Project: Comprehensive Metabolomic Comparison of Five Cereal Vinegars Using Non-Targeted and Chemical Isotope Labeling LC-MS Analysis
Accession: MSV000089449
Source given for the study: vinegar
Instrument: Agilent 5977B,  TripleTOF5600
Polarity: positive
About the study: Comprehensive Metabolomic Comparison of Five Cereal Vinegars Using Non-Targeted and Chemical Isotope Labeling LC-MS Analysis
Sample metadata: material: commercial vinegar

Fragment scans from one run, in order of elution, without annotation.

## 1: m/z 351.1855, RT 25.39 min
110.9741 (150)
127.0066 (214)
263.1373 (999)
333.1887 (87)

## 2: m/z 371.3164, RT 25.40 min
73.0488 (257)
101.0594 (41)
111.0418 (29)
129.0555 (74)
133.0165 (45)
147.0623 (32)
178.9613 (42)
190.9964 (73)
192.9797 (32)
206.9882 (47)
207.0330 (58)
222.9327 (81)
248.9907 (169)
250.9688 (500)
252.9421 (45)
265.0200 (127)
265.0489 (25)
266.9984 (999)
268.9764 (50)
281.0497 (171)
285.0129 (38)
339.0424 (37)
355.0692 (473)

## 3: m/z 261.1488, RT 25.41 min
56.9650 (136)
84.9626 (999)
96.9225 (711)
111.0060 (381)
127.8872 (919)
130.0793 (618)
201.8845 (257)

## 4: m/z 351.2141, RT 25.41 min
167.0412 (51)
263.1296 (171)
351.2120 (999)

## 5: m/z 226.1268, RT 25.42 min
55.9351 (104)
56.9703 (195)
56.9788 (90)
59.9285 (31)
74.0363 (137)
77.0403 (210)
84.0456 (164)
84.9604 (367)
93.0740 (77)
94.0213 (155)
98.9714 (159)
118.9186 (174)
140.8985 (95)
156.8926 (749)
165.9709 (77)
166.0905 (411)
174.8971 (105)
182.0678 (54)
184.8784 (190)
193.9983 (999)
210.0239 (866)
210.0370 (318)

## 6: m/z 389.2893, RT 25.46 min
73.0477 (239)
133.1092 (92)
149.0178 (122)
191.0019 (111)
223.0569 (120)
249.9852 (206)
250.9737 (127)
251.9682 (350)
256.1699 (64)
267.0032 (294)
267.9978 (540)
279.2353 (33)
282.0485 (403)
356.0694 (999)
356.0872 (151)
372.1065 (154)

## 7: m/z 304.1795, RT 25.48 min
55.9371 (128)
69.0341 (36)
69.0664 (71)
69.0732 (71)
70.9583 (145)
72.9386 (110)
84.9581 (79)
105.0674 (176)
111.1206 (90)
128.8781 (341)
131.0801 (196)
143.8571 (489)
144.0852 (232)
145.0980 (310)
171.0990 (252)
172.0754 (506)
172.8597 (930)
187.1306 (235)
188.1081 (265)
188.1397 (118)
199.1628 (61)
201.1143 (547)
202.1138 (366)
216.1275 (63)
256.1608 (137)
258.1685 (999)
258.1831 (689)
304.1800 (299)

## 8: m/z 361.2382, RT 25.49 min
95.0876 (950)
105.0702 (999)
211.8666 (709)

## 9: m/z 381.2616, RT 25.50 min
185.0217 (25)
363.3016 (158)
381.2658 (999)

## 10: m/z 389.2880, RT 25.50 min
73.0472 (193)
74.0491 (42)
91.0552 (31)
207.0394 (208)
248.9899 (114)
250.9709 (204)
251.9685 (255)
266.0114 (105)
267.0019 (197)
267.9872 (53)
268.0038 (290)
279.2352 (27)
281.0623 (54)
282.0563 (81)
355.0684 (121)
356.0695 (999)

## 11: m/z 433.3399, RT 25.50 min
57.0732 (31)
67.0569 (33)
81.0694 (9)
142.1208 (211)
149.0195 (49)
163.0653 (39)
163.0768 (39)
346.2777 (336)
433.3408 (999)

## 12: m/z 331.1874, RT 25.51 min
80.9727 (111)
93.0732 (30)
98.9853 (999)
100.9880 (62)
139.0469 (29)
176.9897 (175)
267.0393 (60)
277.2141 (82)
278.2219 (225)
295.0187 (63)
313.0152 (43)
313.0321 (136)
313.0396 (65)
331.1832 (240)

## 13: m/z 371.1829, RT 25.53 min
73.0484 (284)
101.0619 (26)
111.0444 (28)
129.0546 (64)
133.0123 (33)
147.0645 (46)
149.0447 (51)
178.9671 (77)
178.9971 (27)
191.0111 (22)
192.9814 (28)
205.0159 (29)
206.9906 (23)
207.0060 (23)
207.0293 (37)
222.9335 (116)
248.9897 (118)
250.9671 (453)
252.9417 (20)
265.0220 (128)
266.9997 (999)
268.9717 (56)
281.0488 (179)
355.0709 (386)

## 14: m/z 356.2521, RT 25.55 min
70.0780 (31)
73.0474 (195)
81.0694 (34)
161.0970 (630)
190.8204 (207)
249.1932 (118)
259.8557 (121)
267.0009 (367)
267.9991 (999)
321.2294 (201)

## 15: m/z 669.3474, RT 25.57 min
479.3033 (39)
669.3571 (999)

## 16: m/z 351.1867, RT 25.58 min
87.0646 (32)
95.0863 (67)
154.8923 (170)
165.0155 (131)
223.0626 (153)
223.1002 (999)
241.0777 (265)
281.1023 (114)
333.1825 (445)

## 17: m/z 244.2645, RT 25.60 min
55.9387 (999)
56.9469 (378)
56.9659 (410)
58.0722 (255)
71.9505 (142)
72.9378 (357)
77.0400 (293)
79.0535 (297)
84.0842 (230)
84.9685 (154)
91.0558 (80)
93.0768 (322)
103.0507 (254)
105.0694 (86)
128.0620 (283)
128.9611 (284)
131.0466 (143)
134.0935 (290)
156.0201 (209)
168.0791 (596)
168.9490 (651)
198.0842 (470)
208.1628 (361)
213.9555 (489)

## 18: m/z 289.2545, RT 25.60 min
56.9384 (114)
56.9692 (152)
72.9408 (129)
84.9592 (512)
93.0719 (146)
102.0579 (51)
107.0825 (157)
110.0587 (159)
110.9993 (53)
112.9984 (215)
127.8860 (999)
140.9872 (240)
155.0828 (63)
156.8877 (63)
164.9883 (194)
171.1395 (231)
173.9557 (133)
201.8837 (645)
202.8994 (288)
227.2037 (228)
289.2545 (343)

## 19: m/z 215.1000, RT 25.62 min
55.9418 (110)
56.9473 (131)
56.9706 (111)
62.9857 (78)
65.0374 (237)
71.0531 (165)
71.9541 (83)
72.9408 (209)
77.0418 (258)
79.0616 (131)
83.0856 (45)
84.9581 (456)
89.0610 (185)
91.0538 (94)
96.9270 (145)
98.0574 (49)
98.9735 (302)
104.0578 (150)
117.0665 (159)
124.9916 (219)
128.0536 (222)
140.9190 (270)
187.1248 (999)

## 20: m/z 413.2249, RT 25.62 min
119.0148 (66)
165.0526 (39)
189.0200 (69)
207.0626 (32)
209.0820 (33)
211.0630 (22)
223.0952 (147)
241.0755 (47)
301.1446 (271)
317.1724 (40)
317.1827 (137)
335.1635 (28)
335.1913 (260)
353.1998 (999)
367.1545 (29)
367.1747 (43)
367.1890 (45)
413.2197 (226)

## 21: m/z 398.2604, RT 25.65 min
81.0345 (27)
337.2324 (126)
338.2385 (565)
398.2554 (999)

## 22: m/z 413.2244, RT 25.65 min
195.0742 (55)
209.0783 (128)
237.0780 (152)
255.0912 (63)
301.1208 (68)
301.1408 (154)
317.1726 (105)
317.1888 (70)
335.1899 (794)
353.1614 (74)
353.1993 (999)

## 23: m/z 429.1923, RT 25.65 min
146.9894 (79)
179.0498 (58)
211.0497 (95)
234.1061 (133)
241.0570 (34)
351.1492 (163)
351.1664 (366)
369.1729 (999)

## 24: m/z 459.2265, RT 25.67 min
209.0851 (21)
223.0943 (41)
237.0786 (34)
241.0704 (61)
275.1915 (29)
313.2717 (41)
317.1844 (79)
335.1813 (108)
335.1962 (115)
346.2674 (76)
353.2024 (999)
364.2990 (39)
413.2217 (310)
441.3279 (49)
441.3597 (165)

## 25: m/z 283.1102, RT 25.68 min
69.0687 (55)
72.9388 (253)
154.0640 (82)
172.8639 (347)
181.0692 (266)
181.0773 (89)
191.0056 (91)
200.8573 (280)
207.0352 (95)
209.0721 (999)
213.8908 (217)
237.0645 (305)

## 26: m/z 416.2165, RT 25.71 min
72.0828 (36)
90.0955 (318)
91.0531 (120)
107.0855 (130)
119.0821 (771)
119.0924 (297)
120.0888 (999)
133.0888 (145)
135.0800 (97)
163.1094 (107)
195.0683 (234)
215.0986 (245)
237.0302 (129)
255.2016 (267)
334.2263 (153)
380.2683 (326)
416.2224 (128)

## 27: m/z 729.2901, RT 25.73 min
195.0763 (18)
281.0987 (100)
367.1265 (76)
453.1670 (14)
539.1832 (103)
557.2089 (45)
557.2372 (75)
625.2474 (48)
625.2633 (32)
729.2983 (999)

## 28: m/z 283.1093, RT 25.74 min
65.0367 (21)
72.9373 (148)
113.9659 (28)
127.0614 (315)
128.0490 (120)
138.9429 (94)
154.0675 (165)
156.8587 (67)
172.8622 (35)
181.0750 (699)
190.9989 (37)
200.8639 (208)
207.0362 (115)
209.0717 (999)
213.8824 (234)
213.8947 (39)
237.0596 (287)

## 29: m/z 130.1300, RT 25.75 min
50.0185 (268)
51.0265 (647)
54.9901 (71)
55.9386 (357)
56.0504 (960)
56.9645 (180)
56.9704 (108)
57.0647 (144)
60.9858 (224)
71.9300 (405)
72.9381 (265)
72.9433 (122)
73.0542 (122)
75.0269 (83)
76.0295 (42)
77.0346 (168)
77.0421 (666)
84.0428 (999)
85.0433 (44)
88.9819 (135)
103.0518 (603)
128.0489 (216)

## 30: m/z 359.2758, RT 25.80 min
69.0692 (39)
115.0334 (150)
127.0071 (999)
255.1193 (74)

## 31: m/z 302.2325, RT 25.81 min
69.0763 (81)
91.0592 (27)
110.0595 (29)
128.0636 (110)
131.0841 (48)
143.0839 (192)
172.1142 (37)
188.1066 (477)
196.8760 (78)
200.1111 (99)
217.0559 (62)
228.1716 (84)
242.8856 (22)
256.1705 (999)
261.0331 (45)

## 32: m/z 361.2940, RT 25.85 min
69.0767 (142)
79.0598 (203)
81.0733 (51)
85.0649 (210)
106.0730 (176)
127.0083 (321)
135.1170 (199)
255.1195 (636)
279.2222 (999)
301.1308 (198)

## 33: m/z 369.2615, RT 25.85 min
56.9470 (23)
67.0540 (149)
72.9391 (52)
151.0143 (186)
208.1252 (175)
369.2663 (999)

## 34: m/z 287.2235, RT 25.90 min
69.0713 (981)
77.0380 (84)
79.0555 (131)
80.9734 (171)
110.9792 (201)
135.1151 (332)
164.9846 (367)
171.8573 (999)
174.9594 (126)
176.0653 (506)
196.9442 (401)
204.8853 (136)

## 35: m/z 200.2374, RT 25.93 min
55.0545 (158)
55.9380 (583)
56.9480 (160)
70.0635 (237)
71.9304 (271)
72.9368 (999)
84.0825 (520)
100.9489 (214)
110.0602 (74)
110.0920 (149)
110.1024 (297)
126.0873 (756)
129.0457 (161)
154.0840 (264)
182.1172 (670)
200.2366 (401)

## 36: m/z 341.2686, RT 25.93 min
69.0722 (287)
77.0357 (227)
77.0425 (76)
91.0581 (742)
123.1203 (287)
152.0504 (320)
152.0636 (479)
165.0648 (999)
167.0868 (335)
181.0580 (349)
182.0715 (700)
215.0147 (760)
228.0959 (391)
229.0315 (523)
267.1171 (706)

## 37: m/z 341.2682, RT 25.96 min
91.0557 (484)
137.0959 (119)
152.0602 (939)
153.0693 (251)
165.0695 (848)
165.0853 (653)
167.0841 (262)
182.0801 (548)
228.0837 (460)
228.0994 (690)
229.0382 (999)
241.1029 (473)

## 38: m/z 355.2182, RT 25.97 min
73.0495 (279)
165.0681 (52)
178.9582 (55)
184.8643 (166)
222.9341 (365)
250.9629 (129)
250.9745 (291)
266.9998 (833)
309.1907 (215)
319.1931 (437)
355.2182 (999)

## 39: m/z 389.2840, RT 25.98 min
73.0494 (496)
111.0499 (37)
129.0601 (80)
207.0231 (102)
207.0383 (152)
249.9825 (112)
249.9937 (56)
250.9729 (336)
251.9720 (784)
266.9824 (173)
266.9954 (231)
268.0001 (809)
269.9723 (58)
281.0551 (237)
282.0450 (119)
356.0566 (400)
356.0775 (999)

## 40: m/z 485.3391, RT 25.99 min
95.0497 (75)
425.2375 (317)
439.1717 (999)

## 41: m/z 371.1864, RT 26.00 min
73.0484 (316)
101.0603 (32)
111.0446 (28)
129.0549 (80)
133.0138 (30)
147.0665 (34)
149.0453 (37)
178.9630 (59)
190.9990 (25)
192.9781 (27)
205.0150 (26)
206.9948 (28)
207.0309 (61)
222.9387 (83)
248.9864 (155)
250.9679 (543)
265.0171 (148)
266.1554 (22)
266.9988 (999)
268.9791 (34)
281.0494 (192)
285.0095 (40)
335.1636 (51)
355.0695 (353)

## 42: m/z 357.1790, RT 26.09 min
57.0748 (92)
73.0494 (104)
87.0474 (395)
115.0393 (718)
252.9668 (581)
268.9958 (999)
310.9962 (430)

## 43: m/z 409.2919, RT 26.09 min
192.9386 (106)
305.1259 (177)
409.2940 (999)

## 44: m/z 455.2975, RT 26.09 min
70.0662 (109)
367.9853 (999)
395.2899 (259)

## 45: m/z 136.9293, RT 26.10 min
51.0241 (225)
53.0430 (137)
65.0400 (482)
66.0408 (51)
67.0573 (875)
77.0410 (331)
79.0530 (419)
81.0686 (425)
91.0504 (360)
93.0563 (303)
107.0649 (195)
109.0085 (197)
120.0771 (999)
121.0821 (69)

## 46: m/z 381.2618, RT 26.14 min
70.0626 (28)
84.9626 (94)
165.1079 (44)
170.8851 (177)
200.9961 (96)
233.8664 (104)
345.2974 (999)
363.2533 (194)
363.2946 (401)
364.2909 (259)

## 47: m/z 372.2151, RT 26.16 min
73.0482 (355)
74.0497 (149)
101.0576 (40)
129.0530 (50)
133.0118 (51)
134.0135 (117)
149.0448 (63)
150.0523 (37)
207.0255 (71)
208.0307 (74)
222.9401 (45)
223.9329 (40)
223.9449 (49)
248.9820 (101)
249.9871 (131)
250.0013 (58)
250.9649 (228)
251.9702 (460)
256.8185 (70)
266.0209 (115)
266.0322 (61)
266.9987 (532)
267.9983 (999)
281.0516 (100)
282.0465 (173)
282.0599 (63)
355.0981 (93)
356.0702 (530)

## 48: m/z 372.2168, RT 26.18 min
73.0490 (247)
74.0504 (139)
129.0525 (32)
133.0100 (65)
147.0670 (43)
149.0383 (64)
152.0338 (35)
152.0640 (39)
207.9955 (61)
223.9369 (58)
248.9890 (44)
249.9796 (33)
249.9931 (78)
250.9690 (122)
251.9418 (33)
251.9666 (464)
265.0257 (34)
266.0147 (137)
267.0004 (440)
268.0015 (999)
268.9876 (46)
269.9875 (35)
281.0501 (135)
282.0485 (218)
327.0755 (38)
355.0806 (40)
356.0700 (344)
372.2206 (41)

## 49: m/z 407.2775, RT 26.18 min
182.9122 (35)
407.2802 (999)

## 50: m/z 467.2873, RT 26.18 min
404.2929 (55)
404.3116 (269)
449.2841 (29)
467.2915 (999)

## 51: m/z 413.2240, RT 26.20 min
153.0255 (56)
171.0004 (30)
189.0138 (217)
237.0833 (104)
301.1329 (403)
301.1484 (78)
335.1685 (83)
335.1905 (413)
353.1945 (999)
